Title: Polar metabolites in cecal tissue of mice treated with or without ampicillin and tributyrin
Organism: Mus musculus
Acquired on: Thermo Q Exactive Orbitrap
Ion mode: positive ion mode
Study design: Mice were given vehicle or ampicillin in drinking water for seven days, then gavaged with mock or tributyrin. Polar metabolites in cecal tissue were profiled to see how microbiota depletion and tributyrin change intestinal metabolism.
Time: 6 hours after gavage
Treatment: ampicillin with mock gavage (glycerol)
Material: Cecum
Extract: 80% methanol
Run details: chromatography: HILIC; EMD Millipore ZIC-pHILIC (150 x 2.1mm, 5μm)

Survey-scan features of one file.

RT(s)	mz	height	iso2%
839	72.044	1.2e5	-
839	158.118	1.1e5	-
839	276.119	1.1e5	-
839	105.068	1.1e5	-
839	374.165	9.6e4	-
839	195.123	8.9e4	-
839	115.123	7.5e4	-
839	113.071	7.2e4	-
839	145.097	6.3e4	-
839	113.090	5.6e4	-
841	274.092	1.2e5	-
841	292.103	9.2e4	-
841	147.018	7.0e4	-
841	768.121	8.9e4	22
841	697.101	6.1e4	21
842	310.113	2.4e5	-
842	117.102	9.8e4	-
843	482.154	5.1e4	-
844	56.050	3.6e5	-
844	358.164	1.5e5	-
844	80.964	1.3e5	-
844	101.060	1.2e5	-
844	188.128	1.0e5	-
844	126.068	9.4e4	-
844	145.044	7.5e4	-
844	74.023	6.7e4	-
845	751.095	4.4e5	29
845	759.608	7.0e4	-
845	689.586	5.1e4	-
846	151.096	1.3e5	-
846	147.134	1.3e5	-
846	59.037	1.1e5	-
846	96.156	9.4e4	-
846	96.044	8.3e4	-
847	574.095	3.3e5	-
847	522.121	1.7e5	13
847	688.588	8.0e4	-
847	813.602	6.9e4	-
847	518.093	6.0e4	19
848	376.051	5.3e5	-
848	127.019	4.7e5	-
848	131.047	2.8e5	-
848	342.166	2.1e5	-
848	168.044	2.0e5	-
848	80.049	1.3e5	-
848	213.094	6.9e4	-
848	647.135	8.9e4	-
850	102.074	1.5e5	-
850	203.114	1.4e5	-
850	57.021	7.1e4	-
850	772.149	6.5e4	-
852	58.065	1.3e5	-
852	145.108	9.0e4	-
852	138.066	5.6e4	-
852	91.058	5.4e4	-
854	187.133	6.3e4	-
854	115.063	5.7e4	-
856	198.124	5.4e5	-
856	189.087	1.4e5	-
856	58.065	1.1e5	-
856	84.056	1.1e5	-
856	282.118	9.3e4	-
856	342.129	7.5e4	-
856	83.085	7.2e4	-
858	187.144	2.2e5	-
858	187.075	1.0e5	-
858	116.107	7.7e4	-
858	278.211	6.5e4	-
858	246.079	6.1e4	-
858	789.050	5.9e4	44
860	144.982	4.2e5	-
860	309.129	1.1e5	-
860	398.033	8.5e4	-
860	270.181	8.1e4	-
860	119.058	8.0e4	-
860	150.058	6.9e4	-
860	773.077	5.7e5	29
860	523.049	2.7e5	16
860	539.022	1.2e5	23
860	648.062	6.1e4	-
861	255.097	2.8e5	-
861	304.150	1.7e5	-
861	163.978	1.4e5	-
861	201.054	1.4e5	-
861	140.082	9.9e4	-
861	228.196	8.9e4	-
861	101.034	8.4e4	-
861	273.148	6.9e4	-
861	129.138	5.5e4	-
861	329.149	5.0e4	-
861	300.192	4.6e4	-
862	795.060	6.8e4	30
862	508.105	5.0e4	15
863	148.004	3.9e5	-
863	118.079	1.3e5	-
863	175.108	9.6e4	-
863	188.128	9.0e4	-
863	157.074	8.6e4	-
863	409.181	8.5e4	-
863	144.102	8.3e4	-
